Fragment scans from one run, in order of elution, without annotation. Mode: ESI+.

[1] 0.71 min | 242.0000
218.9840 [100]; 200.9733 [66]
190.9889 [64]; 134.9990 [40]
162.9940 [38]; 172.9785 [38]
116.9884 [22]; 144.9834 [18]
182.9627 [10]; 84.0807 [7]
154.9678 [6]; 153.0098 [6]
70.0651 [5]; 98.9777 [4]

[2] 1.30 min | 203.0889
86.0961 [100]; 203.0890 [46]
69.0695 [16]; 134.0965 [1]

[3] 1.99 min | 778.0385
481.9559 [100]; 136.0614 [44]
367.9237 [28]; 250.0933 [24]
395.9195 [20]; 401.9892 [16]
480.9480 [14]; 298.0974 [10]
499.9652 [9]; 384.9269 [7]
287.9579 [6]; 498.9602 [5]
408.9266 [5]; 528.9518 [5]

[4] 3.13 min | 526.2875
213.1238 [100]; 149.7823 [11]
116.0703 [10]; 115.2688 [6]
496.6452 [5]; 169.6113 [5]
153.1583 [5]; 102.5410 [5]
101.8435 [5]

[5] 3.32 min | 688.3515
432.2106 [100]; 282.1454 [31]
234.1089 [30]; 86.0962 [28]
171.1133 [23]; 133.0607 [20]
199.1074 [19]; 181.0979 [17]
415.1840 [14]; 414.1979 [14]
216.0978 [12]; 538.2870 [9]
545.3021 [7]; 544.2658 [7]

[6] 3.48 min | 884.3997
215.1393 [100]; 427.2201 [74]
359.1199 [28]; 245.0769 [20]
458.1877 [19]; 217.0830 [10]
213.0857 [9]; 430.1926 [8]
186.1233 [8]; 147.0839 [7]
185.0925 [6]

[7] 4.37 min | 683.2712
213.1235 [100]; 227.0850 [30]
255.0800 [11]; 116.0704 [10]
185.0920 [4]; 328.1496 [3]
213.0865 [3]; 453.1472 [3]
381.1621 [1]; 209.0732 [1]
196.0594 [1]; 563.3631 [1]
117.9478 [1]

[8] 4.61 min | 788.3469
302.1510 [100]; 215.1391 [18]
417.1790 [17]; 197.1289 [12]
188.0705 [9]; 205.0976 [7]
469.1909 [6]; 788.3508 [6]
213.0900 [5]; 139.8647 [4]
99.9806 [4]; 103.8564 [3]

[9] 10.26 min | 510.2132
271.9829 [100]; 215.9567 [42]
213.9410 [15]; 269.9672 [10]
89.0593 [9]; 228.9401 [7]
510.2141 [6]; 283.1757 [6]
211.2055 [5]; 133.0857 [5]
253.9721 [5]; 313.2751 [3]
241.9729 [3]; 230.9357 [2]

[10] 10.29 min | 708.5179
567.5089 [100]; 708.5115 [10]
81.0709 [10]; 313.2790 [10]
95.0868 [9]; 495.2758 [8]
551.3373 [7]; 83.0865 [6]
97.1023 [6]; 663.4685 [5]
109.1019 [5]; 439.2093 [5]
327.2962 [5]; 607.4009 [4]

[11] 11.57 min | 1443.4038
355.0695 [100]; 359.0282 [55]
299.0619 [48]; 285.0099 [45]
356.0702 [35]; 429.0887 [32]
357.0670 [22]; 281.0512 [22]
371.1008 [20]; 360.0285 [20]
149.0444 [18]; 268.9779 [18]
341.0186 [17]; 430.0897 [16]

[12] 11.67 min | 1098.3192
560.5209 [100]; 559.5176 [52]
561.5238 [51]

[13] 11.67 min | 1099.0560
560.5204 [100]; 561.5233 [92]
559.5171 [35]; 562.5266 [31]
560.4197 [2]; 749.6318 [1]
495.1140 [1]

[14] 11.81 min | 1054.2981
355.0694 [100]; 299.0620 [85]
221.0845 [57]; 149.0448 [54]
239.0950 [52]; 356.0700 [43]
357.0676 [42]; 281.0515 [42]
225.0431 [41]; 359.0279 [40]
300.0621 [26]; 285.0099 [26]
429.0882 [25]; 301.0597 [23]

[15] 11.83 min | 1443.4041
355.0696 [100]; 359.0283 [62]
285.0102 [51]; 299.0620 [48]
356.0704 [34]; 429.0890 [31]
149.0445 [26]; 281.0512 [25]
371.1011 [25]; 357.0677 [24]
360.0284 [22]; 341.0173 [18]
225.0426 [18]; 268.9785 [17]

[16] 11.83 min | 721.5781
397.2816 [100]; 347.2975 [4]
397.2183 [4]

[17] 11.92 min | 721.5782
397.2817 [100]; 347.2979 [6]
397.2191 [3]; 89.0607 [1]

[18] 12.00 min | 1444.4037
355.0697 [100]; 359.0282 [63]
285.0099 [50]; 299.0620 [48]
356.0701 [34]; 149.0445 [30]
429.0893 [28]; 281.0513 [23]
357.0678 [22]; 371.1011 [20]
341.0180 [20]; 225.0429 [19]
268.9782 [18]; 360.0290 [18]

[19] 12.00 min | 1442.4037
355.0696 [100]; 359.0281 [60]
285.0100 [47]; 299.0620 [46]
429.0891 [33]; 281.0512 [24]
341.0173 [21]; 371.1011 [19]
149.0446 [18]; 225.0430 [16]
268.9782 [15]; 221.0841 [11]
415.0369 [8]; 445.1212 [7]

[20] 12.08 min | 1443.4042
355.0705 [100]; 285.0109 [57]
359.0293 [54]; 299.0629 [53]
356.0713 [36]; 429.0903 [31]
149.0449 [24]; 357.0690 [23]
281.0525 [23]; 371.1018 [22]
341.0185 [21]; 360.0295 [19]
225.0433 [18]; 268.9788 [18]

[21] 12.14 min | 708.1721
495.2749 [100]; 551.3396 [61]
607.4026 [46]; 663.4650 [39]
89.0609 [31]; 439.2115 [30]
133.0880 [19]; 327.2079 [17]
383.1462 [8]; 87.0452 [5]
513.3223 [3]; 117.0925 [3]
177.1142 [3]

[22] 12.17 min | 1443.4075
355.0698 [100]; 359.0284 [63]
285.0103 [51]; 299.0625 [47]
356.0705 [34]; 429.0887 [31]
281.0521 [26]; 149.0449 [23]
341.0181 [23]; 357.0677 [22]
225.0429 [18]; 360.0284 [18]
268.9786 [17]; 286.0113 [16]

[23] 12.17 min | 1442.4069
355.0701 [100]; 359.0286 [61]
299.0623 [48]; 285.0101 [45]
429.0893 [38]; 371.1013 [23]
149.0446 [21]; 341.0182 [20]
281.0517 [20]; 268.9788 [17]
225.0434 [16]; 221.0844 [11]
223.0643 [8]; 415.0369 [8]

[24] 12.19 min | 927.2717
355.0702 [100]; 356.0711 [95]
357.0685 [85]; 359.0292 [49]
285.0100 [48]; 299.0628 [44]
360.0292 [39]; 361.0272 [38]
358.0692 [35]; 430.0908 [32]
286.0110 [31]; 431.0885 [31]
371.1011 [30]; 287.0083 [29]

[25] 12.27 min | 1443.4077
355.0698 [100]; 359.0285 [58]
285.0102 [52]; 299.0622 [52]
356.0706 [34]; 429.0889 [29]
341.0179 [26]; 149.0445 [25]
371.1010 [24]; 281.0513 [21]
357.0686 [21]; 360.0285 [18]
225.0431 [18]; 268.9785 [18]

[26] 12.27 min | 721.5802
397.2816 [100]; 347.2944 [5]
89.0603 [3]; 683.2750 [2]
290.0720 [2]; 222.7527 [2]

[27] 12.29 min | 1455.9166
587.5487 [100]; 588.5516 [66]
892.3583 [18]; 891.3513 [13]
1262.3339 [4]; 1243.0028 [4]
390.9864 [4]; 334.0532 [3]
375.2235 [3]; 355.9472 [3]

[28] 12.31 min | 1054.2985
355.0695 [100]; 299.0621 [84]
221.0846 [57]; 356.0702 [49]
149.0449 [47]; 239.0950 [44]
359.0282 [43]; 281.0516 [40]
225.0431 [35]; 300.0626 [31]
285.0102 [29]; 429.0887 [25]
360.0284 [22]; 430.0892 [19]

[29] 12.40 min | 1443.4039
355.0695 [100]; 359.0283 [61]
299.0620 [53]; 285.0099 [50]
356.0702 [34]; 429.0885 [30]
281.0513 [25]; 149.0444 [21]
371.1009 [20]; 341.0179 [19]
268.9781 [18]; 360.0282 [17]
430.0894 [16]; 225.0431 [14]

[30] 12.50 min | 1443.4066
355.0695 [100]; 359.0282 [64]
285.0099 [55]; 299.0620 [55]
356.0703 [36]; 429.0890 [31]
149.0444 [28]; 341.0178 [26]
281.0516 [26]; 357.0673 [21]
225.0427 [21]; 371.1005 [20]
268.9779 [19]; 360.0282 [17]

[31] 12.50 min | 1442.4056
355.0690 [100]; 359.0275 [59]
299.0617 [46]; 285.0094 [42]
429.0880 [33]; 281.0510 [21]
341.0174 [18]; 371.1008 [18]
268.9780 [17]; 149.0443 [17]
225.0426 [13]; 239.0953 [8]
415.0359 [7]; 344.9759 [7]

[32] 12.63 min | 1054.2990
355.0700 [100]; 299.0624 [76]
221.0848 [46]; 359.0287 [42]
239.0954 [38]; 149.0450 [34]
281.0520 [33]; 429.0893 [29]
225.0433 [29]; 285.0104 [24]
415.0373 [19]; 344.9766 [15]
167.0557 [14]; 341.0182 [13]

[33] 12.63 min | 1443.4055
355.0700 [100]; 359.0286 [56]
299.0624 [55]; 285.0105 [49]
356.0701 [35]; 429.0886 [30]
149.0449 [24]; 357.0681 [23]
281.0520 [23]; 341.0189 [22]
371.1012 [20]; 268.9788 [19]
360.0288 [18]; 225.0434 [16]

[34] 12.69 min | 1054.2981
355.0694 [100]; 299.0620 [84]
221.0845 [55]; 356.0699 [52]
149.0449 [47]; 239.0951 [46]
359.0279 [43]; 281.0516 [38]
225.0431 [37]; 300.0628 [31]
285.0099 [29]; 429.0880 [28]
415.0367 [21]; 360.0281 [20]

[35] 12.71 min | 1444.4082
355.0700 [100]; 359.0287 [60]
356.0708 [54]; 285.0105 [53]
299.0622 [52]; 357.0683 [34]
149.0446 [33]; 360.0288 [33]
281.0515 [25]; 300.0620 [23]
429.0900 [22]; 341.0185 [20]
371.1018 [20]; 225.0428 [19]

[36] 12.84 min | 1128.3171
355.0722 [100]; 299.0642 [74]
221.0861 [65]; 359.0309 [58]
149.0458 [57]; 239.0967 [55]
429.0920 [50]; 356.0741 [49]
225.0446 [48]; 430.0924 [34]
281.0543 [32]; 285.0120 [29]
341.0204 [25]; 300.0655 [24]

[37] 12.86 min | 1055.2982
355.0699 [100]; 299.0624 [80]
221.0848 [59]; 356.0706 [49]
149.0450 [49]; 359.0285 [46]
239.0953 [42]; 281.0518 [41]
225.0434 [35]; 300.0631 [31]
285.0102 [28]; 429.0889 [25]
360.0285 [22]; 415.0373 [17]

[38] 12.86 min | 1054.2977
355.0693 [100]; 299.0618 [75]
221.0844 [52]; 359.0278 [45]
281.0513 [39]; 239.0948 [39]
149.0446 [39]; 225.0429 [33]
429.0881 [30]; 285.0098 [28]
415.0362 [21]; 341.0176 [17]
344.9761 [16]; 167.0552 [14]

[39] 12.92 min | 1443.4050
355.0696 [100]; 359.0283 [61]
299.0620 [57]; 285.0101 [56]
356.0703 [35]; 281.0511 [30]
149.0445 [30]; 429.0891 [29]
357.0676 [24]; 371.1008 [24]
341.0175 [22]; 360.0276 [20]
225.0430 [20]; 268.9783 [20]

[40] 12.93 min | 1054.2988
355.0690 [100]; 299.0617 [87]
221.0843 [61]; 356.0696 [52]
149.0447 [51]; 359.0276 [50]
239.0948 [47]; 281.0513 [39]
225.0430 [37]; 300.0624 [31]
285.0098 [29]; 429.0877 [24]
360.0279 [21]; 167.0554 [21]

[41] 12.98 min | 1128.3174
355.0703 [100]; 299.0627 [85]
221.0849 [76]; 359.0290 [63]
149.0448 [62]; 239.0955 [51]
356.0710 [49]; 429.0896 [47]
225.0433 [43]; 430.0912 [37]
281.0522 [36]; 285.0103 [33]
300.0631 [30]; 341.0186 [25]

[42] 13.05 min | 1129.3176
355.0704 [100]; 299.0624 [84]
221.0847 [75]; 359.0292 [62]
149.0449 [60]; 239.0954 [51]
225.0436 [50]; 429.0899 [46]
356.0712 [45]; 281.0522 [44]
357.0685 [41]; 285.0106 [32]
300.0630 [29]; 360.0291 [28]

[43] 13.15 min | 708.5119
495.2745 [100]; 551.3386 [62]
607.4020 [49]; 663.4653 [38]
439.2112 [34]; 383.1476 [9]
495.1888 [3]; 708.5127 [3]
495.1492 [3]; 551.1859 [2]
327.0839 [1]; 551.2327 [1]
607.2870 [1]; 439.1374 [1]

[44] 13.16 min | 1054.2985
355.0700 [100]; 299.0623 [74]
221.0847 [50]; 359.0286 [43]
239.0952 [39]; 149.0448 [37]
281.0521 [34]; 225.0432 [29]
429.0892 [28]; 285.0104 [24]
415.0374 [21]; 344.9766 [17]
341.0181 [16]; 167.0556 [14]

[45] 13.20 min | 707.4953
707.5036 [100]; 496.2780 [60]
552.3422 [37]; 608.4055 [35]
495.2747 [34]; 664.4692 [28]
440.2146 [18]; 439.2113 [18]
551.3389 [17]; 607.4025 [7]
383.1471 [5]; 384.1504 [5]
663.4659 [4]; 496.1905 [2]

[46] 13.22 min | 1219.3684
355.0703 [100]; 359.0290 [52]
299.0629 [46]; 356.0710 [44]
285.0105 [43]; 357.0678 [30]
429.0897 [28]; 371.1019 [28]
281.0524 [23]; 149.0450 [21]
341.0188 [18]; 360.0291 [18]
361.0277 [14]; 430.0915 [14]

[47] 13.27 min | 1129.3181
355.0707 [100]; 299.0630 [80]
221.0851 [72]; 359.0291 [67]
149.0451 [62]; 239.0961 [57]
429.0911 [57]; 225.0436 [51]
281.0524 [42]; 356.0716 [40]
285.0110 [36]; 357.0688 [35]
430.0904 [34]; 341.0194 [26]

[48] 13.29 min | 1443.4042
355.0699 [100]; 359.0284 [60]
285.0100 [48]; 299.0620 [47]
356.0705 [36]; 429.0887 [31]
281.0515 [25]; 149.0445 [24]
371.1008 [19]; 341.0181 [18]
360.0284 [17]; 268.9786 [17]
225.0429 [14]; 300.0624 [14]

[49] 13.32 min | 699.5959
105.0020 [100]; 429.3117 [16]
97.1027 [10]; 85.1024 [10]
83.0867 [7]; 699.5999 [6]
111.1185 [5]; 89.0068 [5]
357.2888 [4]; 375.3007 [2]
125.1345 [2]; 123.0124 [1]
177.0245 [1]

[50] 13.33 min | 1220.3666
355.0703 [100]; 359.0289 [53]
285.0104 [41]; 357.0678 [36]
356.0711 [36]; 299.0621 [35]
149.0446 [26]; 371.1017 [25]
429.0893 [21]; 360.0301 [20]
281.0525 [19]; 341.0193 [17]
430.0912 [16]; 268.9784 [15]

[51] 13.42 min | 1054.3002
355.0695 [100]; 299.0620 [74]
221.0845 [49]; 359.0280 [40]
239.0951 [36]; 149.0448 [36]
281.0516 [33]; 429.0883 [32]
225.0431 [28]; 285.0099 [27]
415.0361 [18]; 341.0177 [14]
344.9758 [14]; 167.0555 [14]

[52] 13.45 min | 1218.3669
355.0692 [100]; 359.0274 [60]
285.0100 [53]; 299.0621 [50]
356.0701 [45]; 357.0671 [30]
429.0873 [28]; 371.0999 [27]
149.0447 [24]; 281.0514 [24]
341.0168 [21]; 360.0283 [19]
361.0259 [18]; 286.0098 [17]

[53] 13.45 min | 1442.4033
355.0698 [100]; 359.0284 [54]
285.0100 [44]; 299.0622 [41]
429.0889 [32]; 281.0515 [22]
371.1011 [20]; 341.0179 [20]
149.0445 [17]; 268.9785 [15]
225.0431 [13]; 324.9865 [9]
221.0845 [9]; 223.0632 [9]

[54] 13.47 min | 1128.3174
355.0694 [100]; 299.0619 [75]
359.0278 [57]; 221.0842 [54]
429.0886 [54]; 239.0946 [46]
149.0443 [41]; 225.0427 [38]
281.0516 [34]; 285.0100 [29]
341.0181 [21]; 415.0365 [18]
344.9766 [15]; 227.0220 [15]

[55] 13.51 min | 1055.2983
355.0700 [100]; 299.0623 [87]
221.0848 [63]; 149.0449 [61]
239.0954 [50]; 359.0285 [47]
356.0705 [44]; 357.0681 [44]
281.0520 [40]; 225.0432 [38]
300.0630 [30]; 285.0105 [30]
429.0889 [28]; 301.0607 [24]

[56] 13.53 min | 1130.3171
355.0730 [100]; 299.0649 [89]
221.0865 [72]; 149.0460 [69]
359.0315 [65]; 239.0970 [59]
429.0936 [50]; 225.0450 [45]
356.0739 [40]; 281.0542 [36]
285.0122 [35]; 357.0716 [35]
430.0941 [26]; 431.0916 [24]

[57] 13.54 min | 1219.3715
355.0696 [100]; 359.0280 [58]
285.0099 [51]; 356.0701 [41]
299.0619 [40]; 429.0885 [32]
371.1005 [25]; 281.0516 [22]
360.0279 [21]; 341.0175 [18]
149.0444 [17]; 430.0898 [17]
268.9782 [14]; 225.0428 [13]

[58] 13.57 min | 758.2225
299.0620 [100]; 281.0515 [50]
359.0282 [47]; 149.0445 [40]
429.0887 [31]; 355.0694 [30]
415.0370 [30]; 221.0845 [28]
503.1068 [25]; 341.0177 [23]
225.0429 [20]; 344.9756 [19]
167.0551 [18]; 239.0956 [18]

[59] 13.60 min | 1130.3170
355.0707 [100]; 299.0628 [86]
221.0852 [77]; 359.0294 [62]
149.0450 [61]; 239.0958 [58]
429.0906 [47]; 225.0436 [41]
356.0718 [41]; 281.0527 [38]
285.0105 [34]; 357.0686 [27]
360.0302 [24]; 300.0637 [23]

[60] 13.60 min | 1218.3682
355.0695 [100]; 359.0280 [56]
285.0099 [37]; 299.0620 [37]
429.0890 [32]; 371.1007 [24]
281.0511 [18]; 341.0176 [16]
149.0444 [14]; 268.9783 [12]
225.0431 [11]; 445.1194 [8]
223.0641 [8]; 167.0549 [6]

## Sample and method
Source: Amycolatopsis japonicum
Mass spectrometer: Orbitrap ID-X
Preparation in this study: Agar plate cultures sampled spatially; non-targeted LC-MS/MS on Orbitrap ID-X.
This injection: setting: agar plate
Title: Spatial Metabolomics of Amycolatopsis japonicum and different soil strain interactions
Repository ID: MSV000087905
